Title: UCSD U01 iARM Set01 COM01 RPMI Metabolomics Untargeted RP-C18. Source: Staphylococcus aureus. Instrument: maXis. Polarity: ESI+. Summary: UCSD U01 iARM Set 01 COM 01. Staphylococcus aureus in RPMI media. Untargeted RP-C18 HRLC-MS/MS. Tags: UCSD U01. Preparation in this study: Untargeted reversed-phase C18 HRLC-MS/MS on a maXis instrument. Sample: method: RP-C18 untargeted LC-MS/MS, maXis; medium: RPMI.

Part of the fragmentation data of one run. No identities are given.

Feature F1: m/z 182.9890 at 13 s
strong (>30%): 97.9747 113.9694 131.9789
medium (5-30%): 55.9437 72.9427 115.9850 116.9777 118.9486 128.9448 136.9583 141.9630

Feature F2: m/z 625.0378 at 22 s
strong (>30%): 622.0292
medium (5-30%): 540.0068 623.0321
weak (<5%): 331.9553 393.9719 413.9791 415.9736 455.9888 475.9936 477.9903 541.0085 558.0178

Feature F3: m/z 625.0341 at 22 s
strong (>30%): 622.0292
medium (5-30%): 540.0064 623.0326
weak (<5%): 331.9561 351.9617 393.9730 413.9782 415.9751 455.9886 475.9953 477.9906 541.0100 558.0173

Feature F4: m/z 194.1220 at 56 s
strong (>30%): 107.0546 135.0483
medium (5-30%): 136.0523
weak (<5%): 108.0594 188.9262 194.1211

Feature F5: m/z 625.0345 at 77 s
strong (>30%): 622.0294
medium (5-30%): 540.0073 623.0326
weak (<5%): 331.9556 393.9723 413.9783 415.9746 455.9880 475.9950 477.9896 541.0075 558.0167

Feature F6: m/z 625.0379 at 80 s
strong (>30%): 622.0292
medium (5-30%): 540.0066 623.0325
weak (<5%): 331.9559 351.9615 393.9722 413.9784 415.9734 455.9886 475.9945 477.9898 541.0099 558.0183

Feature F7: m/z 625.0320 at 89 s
strong (>30%): 622.0292
medium (5-30%): 540.0063 623.0317
weak (<5%): 393.9728 413.9787 415.9745 455.9887 475.9948 477.9899 541.0093 558.0167

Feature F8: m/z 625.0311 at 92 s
strong (>30%): 622.0291
medium (5-30%): 540.0067 623.0317
weak (<5%): 331.9567 393.9717 413.9784 415.9734 455.9882 475.9947 477.9900 541.0079 558.0169

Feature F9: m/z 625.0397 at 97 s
strong (>30%): 622.0291
medium (5-30%): 540.0060 623.0320
weak (<5%): 331.9560 393.9724 413.9771 415.9738 455.9882 475.9953 477.9897 541.0093 558.0172

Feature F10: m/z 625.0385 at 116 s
strong (>30%): 622.0294
medium (5-30%): 540.0067 623.0319
weak (<5%): 331.9566 393.9713 413.9784 415.9746 455.9889 475.9953 477.9897 541.0096 558.0173

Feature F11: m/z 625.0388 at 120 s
strong (>30%): 622.0292
medium (5-30%): 540.0069 623.0322
weak (<5%): 393.9729 413.9784 415.9734 455.9886 475.9945 477.9906 541.0086 558.0182

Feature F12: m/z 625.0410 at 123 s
strong (>30%): 622.0292
medium (5-30%): 540.0071 623.0322
weak (<5%): 331.9550 393.9725 413.9782 415.9738 455.9884 475.9966 477.9901 541.0112 558.0179

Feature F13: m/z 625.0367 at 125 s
strong (>30%): 622.0291
medium (5-30%): 540.0062 623.0322
weak (<5%): 331.9547 393.9713 413.9769 415.9738 455.9889 475.9948 477.9907 541.0074 558.0168

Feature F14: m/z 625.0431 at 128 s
strong (>30%): 622.0294
medium (5-30%): 540.0062 623.0324
weak (<5%): 331.9554 351.9617 393.9729 413.9789 415.9741 455.9881 475.9944 477.9909 541.0107 558.0169

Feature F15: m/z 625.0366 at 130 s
strong (>30%): 622.0292
medium (5-30%): 540.0063 623.0319
weak (<5%): 331.9561 393.9724 413.9778 415.9738 455.9890 475.9946 477.9897 541.0090 558.0169

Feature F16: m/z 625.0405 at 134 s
strong (>30%): 622.0292
medium (5-30%): 540.0067 623.0326
weak (<5%): 393.9725 413.9783 415.9739 455.9891 475.9951 477.9904 541.0093 558.0171

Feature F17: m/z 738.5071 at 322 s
strong (>30%): 737.5032 738.5056
weak (<5%): 737.4050

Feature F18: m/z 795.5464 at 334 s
strong (>30%): 795.5427
weak (<5%): 795.3909

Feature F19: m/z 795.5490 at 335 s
strong (>30%): 795.5446
weak (<5%): 117.0931

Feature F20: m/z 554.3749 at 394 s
strong (>30%): 554.3692

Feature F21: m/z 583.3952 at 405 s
strong (>30%): 583.3954
medium (5-30%): 558.0173
weak (<5%): 117.0973

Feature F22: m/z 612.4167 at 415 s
strong (>30%): 612.4155
weak (<5%): 117.0964 175.1383 233.1787

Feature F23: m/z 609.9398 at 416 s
strong (>30%): 233.1826

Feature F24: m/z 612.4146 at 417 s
strong (>30%): 612.4166
medium (5-30%): 117.0952
weak (<5%): 609.3486

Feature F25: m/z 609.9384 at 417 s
strong (>30%): 117.0964

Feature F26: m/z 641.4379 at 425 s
strong (>30%): 641.4391
weak (<5%): 117.0963 175.1379 313.2126 389.2572

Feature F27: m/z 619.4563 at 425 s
strong (>30%): 477.9912 540.0084 558.0187
medium (5-30%): 289.9474 331.9568 351.9616 393.9747 413.9792 415.9760 455.9900 457.9834 475.9944 541.0074
weak (<5%): 175.1377 204.9783 247.9352 269.9409 287.9513 291.9415 292.9245 311.9547 329.9611 333.9543 349.9671 353.9582 354.9420 371.9717 373.9643 391.9809 395.9675 411.9809 414.9706 478.9915 496.0008 559.0197 602.0187

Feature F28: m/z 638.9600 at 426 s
strong (>30%): 117.0969 175.1358
medium (5-30%): 215.1511

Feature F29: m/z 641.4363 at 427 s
strong (>30%): 641.4390
weak (<5%): 117.0965 175.1362 233.1789 371.2483

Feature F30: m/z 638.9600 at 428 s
strong (>30%): 117.0967 175.1373
medium (5-30%): 313.2027

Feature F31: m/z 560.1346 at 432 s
strong (>30%): 223.0684 560.1342
medium (5-30%): 224.0682 225.0665 227.0463 287.0107 288.0129 299.0679 300.0707 301.0612 302.0609 356.0670 357.0722 358.0750 360.0772 427.4496

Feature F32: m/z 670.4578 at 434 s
strong (>30%): 670.4594
medium (5-30%): 117.0961 175.1356 667.7974
weak (<5%): 186.1309 389.2578 667.4667 668.1312 668.4597

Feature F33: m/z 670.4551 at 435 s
strong (>30%): 670.4592
medium (5-30%): 117.0959
weak (<5%): 175.1390 233.1794 389.2414 667.4551

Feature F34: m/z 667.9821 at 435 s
strong (>30%): 117.0963 175.1367 233.1768
medium (5-30%): 563.3727

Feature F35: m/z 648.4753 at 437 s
strong (>30%): 117.0970 147.1239 175.1370 347.1808 441.2935
medium (5-30%): 115.0831 233.1776 291.1209 385.2317 403.2456 442.2963 591.4011

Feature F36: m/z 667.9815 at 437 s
strong (>30%): 117.0972 175.1360 313.2014 496.2678
medium (5-30%): 186.1288 233.1781 311.2998 371.2448 447.2946

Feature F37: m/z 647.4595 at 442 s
strong (>30%): 647.4612
medium (5-30%): 117.0965 291.1205 347.1814 441.2936 442.2978
weak (<5%): 147.1218 161.1372 189.1687 403.2436 592.4070

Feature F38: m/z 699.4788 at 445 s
strong (>30%): 699.4792
weak (<5%): 81.0395 117.0964 175.1376 233.1803 291.2179 371.2400 505.3364

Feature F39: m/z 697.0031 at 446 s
strong (>30%): 117.0966 175.1391
medium (5-30%): 99.0834 115.0837 233.1743 291.2213

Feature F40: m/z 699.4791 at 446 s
strong (>30%): 699.4791
medium (5-30%): 175.1378
weak (<5%): 117.0963 157.1084 186.1282 223.0724 233.1769 299.0651 429.2877 505.3304 691.5674
